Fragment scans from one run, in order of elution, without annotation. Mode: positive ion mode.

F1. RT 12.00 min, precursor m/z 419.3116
strong (>30%): 417.298 417.336 417.379 419.315
medium (5-30%): 123.053 177.070 205.108 224.091 291.153 349.223 353.151 363.256 389.344 417.452

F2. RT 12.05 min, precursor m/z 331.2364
strong (>30%): 331.241
medium (5-30%): 133.010 147.137 149.158 186.040 194.835 201.156 205.102 231.163 261.218 275.172 276.057 319.146 329.230

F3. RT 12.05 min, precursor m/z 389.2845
strong (>30%): 389.288
medium (5-30%): 188.998 221.139 222.123 251.142 255.186 277.166 293.178 317.235 331.184 333.325 347.288 387.274 387.328

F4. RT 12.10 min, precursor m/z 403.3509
strong (>30%): 161.118 177.147 199.022 215.145 265.177 290.794 294.345 313.230 317.243 331.245 347.290 387.301 401.263 401.340

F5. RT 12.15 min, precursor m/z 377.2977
strong (>30%): 195.152 203.127 221.133 223.109 243.091 249.137 261.181 263.183 291.148 319.213 320.225 375.175 375.279 375.329

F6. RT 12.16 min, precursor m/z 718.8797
strong (>30%): 226.972 242.945 294.964 718.890
medium (5-30%): 101.067 174.955 220.122 311.959 362.958 432.312 447.007 566.547 661.582 715.701

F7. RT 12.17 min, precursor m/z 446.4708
strong (>30%): 106.959 108.067 179.006 202.035 223.117 305.207 319.214 321.162 359.291 410.696 429.350 443.381 444.391 446.477

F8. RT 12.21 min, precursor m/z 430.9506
strong (>30%): 158.978 226.974 429.354
medium (5-30%): 113.063 141.106 154.111 155.081 161.029 219.055 225.135 275.122 333.205 344.238 361.211

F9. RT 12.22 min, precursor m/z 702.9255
strong (>30%): 226.973
medium (5-30%): 97.114 158.981 218.937 227.975 294.968 362.356 362.962 407.231 699.672 699.731 700.043 700.684 700.729

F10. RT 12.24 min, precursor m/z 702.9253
strong (>30%): 226.973 362.963
medium (5-30%): 158.981 294.970 303.155 373.316 430.955 634.556 699.545 699.635 699.721 700.515 700.640 700.659

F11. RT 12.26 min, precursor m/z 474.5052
strong (>30%): 135.016 172.134 173.136 303.221 319.226 375.287 389.355 472.530 474.507
medium (5-30%): 124.068 249.143 387.357 471.310 471.422

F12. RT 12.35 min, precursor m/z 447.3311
strong (>30%): 445.332 445.410 447.336
medium (5-30%): 137.071 139.090 158.975 235.152 289.157 295.185 319.246 377.314 389.344 445.304 445.373

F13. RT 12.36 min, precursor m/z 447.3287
strong (>30%): 445.303 445.333 445.338 445.401
medium (5-30%): 158.983 193.103 203.124 207.085 245.175 259.247 319.170 319.191 347.222 376.279

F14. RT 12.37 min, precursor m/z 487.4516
strong (>30%): 401.344 485.410 487.459
medium (5-30%): 79.095 111.093 123.092 158.986 263.154 349.246 353.207 417.339 419.353 485.298 485.335

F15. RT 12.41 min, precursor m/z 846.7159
strong (>30%): 226.972 522.652 523.650 846.724
medium (5-30%): 158.976 193.105 223.163 240.199 244.948 273.721 430.962 511.617 843.767 843.833

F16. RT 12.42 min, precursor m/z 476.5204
strong (>30%): 63.998 203.081 209.121 242.273 267.126 343.113 345.262 407.307 413.343 415.353 421.860 459.388 473.390 474.379

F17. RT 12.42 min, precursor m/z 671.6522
strong (>30%): 158.979 226.978 294.961 362.962 430.954 459.465 669.649 671.660
medium (5-30%): 241.802 331.148 333.245 361.305 572.190 669.507

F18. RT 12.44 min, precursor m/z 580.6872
strong (>30%): 243.967 254.310 282.343 283.348 463.301 520.614 578.402
medium (5-30%): 151.192 158.978 217.135 226.976 256.290 492.603 510.611

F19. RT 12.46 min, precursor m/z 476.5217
strong (>30%): 125.037 172.129 191.128 213.119 355.269 387.358 389.282 406.357 429.372 434.236 473.264 473.432 474.368 474.459

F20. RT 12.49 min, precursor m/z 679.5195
strong (>30%): 551.374 607.460 608.454 663.535 677.535
medium (5-30%): 153.180 186.142 226.976 273.140 477.092 477.240 493.410 495.315 592.429

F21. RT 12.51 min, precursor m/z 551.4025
strong (>30%): 123.054 181.214 254.312 255.313 281.200 310.343 335.279 419.362 481.316 492.601 548.422 548.637 549.335 549.479

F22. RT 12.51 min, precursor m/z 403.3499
strong (>30%): 139.084 181.142 226.106 245.103 261.134 313.228 331.261 335.257 343.279 373.135 385.192 401.268 401.297 401.339

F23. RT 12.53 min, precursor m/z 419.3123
strong (>30%): 141.103 209.109 237.137 277.206 278.175 293.164 361.222 417.308 417.349 417.380
medium (5-30%): 171.100 191.163 217.106 329.253

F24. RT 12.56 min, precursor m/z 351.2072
strong (>30%): 183.117 237.132 289.246 349.220
medium (5-30%): 139.131 158.982 167.161 185.134 219.078 221.149 245.170 316.239 333.207 349.311

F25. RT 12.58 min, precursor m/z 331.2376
strong (>30%): 110.113 145.121 149.105 160.144 197.101 199.152 227.142 232.158 235.189 247.160 269.158 273.134 290.172 313.728

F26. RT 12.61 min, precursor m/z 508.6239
strong (>30%): 123.141 277.212 505.396 506.404
medium (5-30%): 135.133 170.982 216.155 282.355 295.236 336.333 396.451 433.311 475.354 506.849

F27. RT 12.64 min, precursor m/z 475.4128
strong (>30%): 172.137 415.329 472.541 473.309 473.364 473.379 473.441
medium (5-30%): 125.120 136.030 263.180 265.129 289.205 349.217 473.557

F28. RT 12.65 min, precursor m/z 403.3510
strong (>30%): 125.114 158.125 233.181 249.182 263.192 277.218 289.185 313.238 333.316 337.172 361.325 367.923 401.292 401.351

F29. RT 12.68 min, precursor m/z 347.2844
strong (>30%): 123.114 163.097 164.172 170.929 197.140 209.145 228.967 235.116 256.194 290.199 291.210 331.228 345.242 345.273

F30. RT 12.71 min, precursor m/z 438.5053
strong (>30%): 137.072 186.112 186.213 200.222 255.146 286.354 301.187 301.215 307.301 318.142 365.296 376.300 435.334 436.328

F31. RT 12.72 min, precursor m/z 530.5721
strong (>30%): 90.991 158.985 191.060 191.090 226.982 228.056 263.081 263.200 329.247 405.351 443.448 501.399 527.430 528.526

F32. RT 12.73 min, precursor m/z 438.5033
strong (>30%): 46.005 122.045 137.113 163.128 217.181 228.263 251.158 265.138 301.188 301.996 337.189 351.262 370.232 373.367

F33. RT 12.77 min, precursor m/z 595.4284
strong (>30%): 111.130 125.120 194.111 226.984 254.315 256.300 282.345 324.365 342.932 353.237 375.345 592.966 593.443 593.577

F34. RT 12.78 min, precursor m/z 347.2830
strong (>30%): 111.098 123.096 149.038 193.106 213.133 223.154 231.124 236.157 273.179 275.205 281.169 331.220 343.345 343.835

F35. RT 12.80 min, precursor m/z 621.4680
strong (>30%): 158.983 216.950 221.181 226.978 263.227 275.189 277.224 319.194 419.340 431.327 442.363 508.607 618.560 619.473

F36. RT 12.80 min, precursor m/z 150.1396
strong (>30%): 105.070 120.094 134.113 135.119
medium (5-30%): 61.011 61.024 106.070 107.081 108.079 119.072 121.092 132.101 135.101 136.921

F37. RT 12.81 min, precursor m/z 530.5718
strong (>30%): 226.980 243.976 249.146 261.142 293.137 365.448 377.296 402.834 413.290 473.416 527.374 527.505 528.502 528.618

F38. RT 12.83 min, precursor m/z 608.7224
strong (>30%): 282.349
medium (5-30%): 133.011 268.334 271.322 284.334 294.150 338.378 404.285 507.428 520.636 521.363 521.643 605.430 606.959

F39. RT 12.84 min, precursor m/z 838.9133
strong (>30%): 226.978 362.971 430.965
medium (5-30%): 251.125 279.120 294.974 363.975 437.243 498.965 557.664 566.954 634.961 701.516 835.798

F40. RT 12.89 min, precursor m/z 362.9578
strong (>30%): 158.983 226.977 361.268 361.311
medium (5-30%): 134.047 149.036 165.108 193.104 207.130 238.097 305.254 307.199 343.221 361.206

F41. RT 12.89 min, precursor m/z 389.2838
strong (>30%): 123.983 245.104 288.199 387.278 387.334
medium (5-30%): 136.138 149.038 235.154 249.131 255.082 277.164 284.932 369.252 372.291

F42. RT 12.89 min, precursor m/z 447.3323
strong (>30%): 106.964 165.147 279.186 289.279 357.061 359.355 444.357 445.290 445.339 445.380 445.409
medium (5-30%): 194.116 321.242 385.336

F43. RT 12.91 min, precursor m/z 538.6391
strong (>30%): 256.290 282.346 284.327 495.322 520.637 536.669
medium (5-30%): 123.056 163.099 179.133 194.218 235.117 286.344 498.338 535.627

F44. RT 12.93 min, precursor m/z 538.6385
strong (>30%): 169.075 197.147 226.977 256.290 257.294 282.346 284.325 295.185 363.857 403.258 495.326 535.399 536.392 536.668

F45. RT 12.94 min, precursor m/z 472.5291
strong (>30%): 98.120 116.063 172.133 199.114 223.120 233.133 305.245 344.282 347.376 413.314 414.367 416.265 417.399 431.382

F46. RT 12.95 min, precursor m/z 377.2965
strong (>30%): 317.210 319.254 375.284
medium (5-30%): 135.076 149.149 173.095 175.122 207.090 219.092 319.209 321.265 359.294 361.257 375.331

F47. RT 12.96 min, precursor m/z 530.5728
strong (>30%): 66.992 154.070 158.982 226.974 277.165 313.234 319.251 330.277 488.530 488.572 498.369 527.505 528.499 528.575

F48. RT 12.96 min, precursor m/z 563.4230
strong (>30%): 158.979 226.974
medium (5-30%): 282.340 284.323 291.220 305.215 311.184 529.360 559.490 560.448 561.359 561.427 561.463 561.473

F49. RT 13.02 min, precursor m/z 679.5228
strong (>30%): 179.096 193.210 226.972 271.001 307.241 407.181 418.282 430.948 481.241 608.459 663.512 676.619 677.491 677.537

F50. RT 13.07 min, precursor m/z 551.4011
strong (>30%): 226.972 254.310 508.586 509.605 548.392 551.401
medium (5-30%): 220.133 308.182 319.226 505.389 508.870 549.402 549.411 549.428

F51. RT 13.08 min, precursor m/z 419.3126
strong (>30%): 216.942 417.298 417.332 419.311
medium (5-30%): 132.995 134.120 155.088 193.102 235.160 261.176 295.167 362.279 363.295 401.328

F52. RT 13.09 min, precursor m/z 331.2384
strong (>30%): 331.240
medium (5-30%): 111.090 117.029 136.091 167.032 187.901 198.132 227.143 259.157 261.143 269.158 277.215 286.198 329.217

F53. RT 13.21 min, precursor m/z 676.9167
strong (>30%): 143.139 158.983 215.048 226.976 242.951 362.961 388.273 408.075 408.952 519.795 573.011 589.939 652.910 673.443

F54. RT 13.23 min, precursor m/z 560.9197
strong (>30%): 220.952 282.930 288.944 296.907 337.165 354.880 396.841 559.378
medium (5-30%): 209.075 224.956 249.171 305.195 307.175 333.240

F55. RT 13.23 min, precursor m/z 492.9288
strong (>30%): 220.953 288.948
medium (5-30%): 158.975 238.960 284.195 293.153 303.938 304.931 307.191 331.241 348.869 380.944 405.279 490.352

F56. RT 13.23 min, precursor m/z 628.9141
strong (>30%): 288.947
medium (5-30%): 205.881 220.952 223.073 246.176 251.142 331.216 350.915 429.307 485.462 493.803 513.903 578.383 626.445

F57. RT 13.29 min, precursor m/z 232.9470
strong (>30%): 96.937 112.930 134.957 139.022 140.929 158.940 159.111 161.100 162.145 176.951 202.905 205.967 206.888 212.970

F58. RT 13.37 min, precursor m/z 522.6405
strong (>30%): 522.646
medium (5-30%): 97.071 160.999 168.965 230.075 293.160 330.879 335.945 336.862 349.233 350.865 361.083 451.514 495.264

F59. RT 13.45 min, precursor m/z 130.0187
strong (>30%): 110.963 112.079 112.096 124.979

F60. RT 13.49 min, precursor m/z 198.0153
strong (>30%): 112.966 120.963 121.960 127.979 132.916 138.977 139.977 150.967 156.983 158.984 168.983 174.987 176.004 181.092

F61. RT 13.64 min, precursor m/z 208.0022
strong (>30%): 104.983 116.980 117.030 118.974 122.002 124.970 134.950 138.969 148.961 160.926 173.956 174.963 178.070 183.045

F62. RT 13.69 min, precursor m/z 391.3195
strong (>30%): 149.035 165.058 216.959 258.971 268.878 269.087 288.902 304.886 305.053
medium (5-30%): 280.910 325.927 334.950 354.918 359.919

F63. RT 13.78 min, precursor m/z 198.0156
strong (>30%): 116.986 120.964 138.973 140.971 153.939 156.980 157.978 158.980 161.968 174.986 175.004 176.994
medium (5-30%): 111.018 166.984

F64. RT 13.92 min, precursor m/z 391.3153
strong (>30%): 123.048 127.954 149.033 190.940 196.927 234.026 259.897 279.011 279.207 286.950 298.914 304.963 324.860 331.259

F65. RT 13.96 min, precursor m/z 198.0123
strong (>30%): 106.999 117.942 120.961 122.959 138.963 140.969 150.970 153.934 156.974 158.986 193.001
medium (5-30%): 96.948 116.987 180.004

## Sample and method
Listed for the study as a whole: Acropora, Porites
Mass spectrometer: maXis
Transect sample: C
Extract: 70% methanol
Setting: Starbuck island
Method: maXis qTOF positive mode
Material: coral or algae tissue disc
Data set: Southern Line Islands Coral Interactions metabolome
Repository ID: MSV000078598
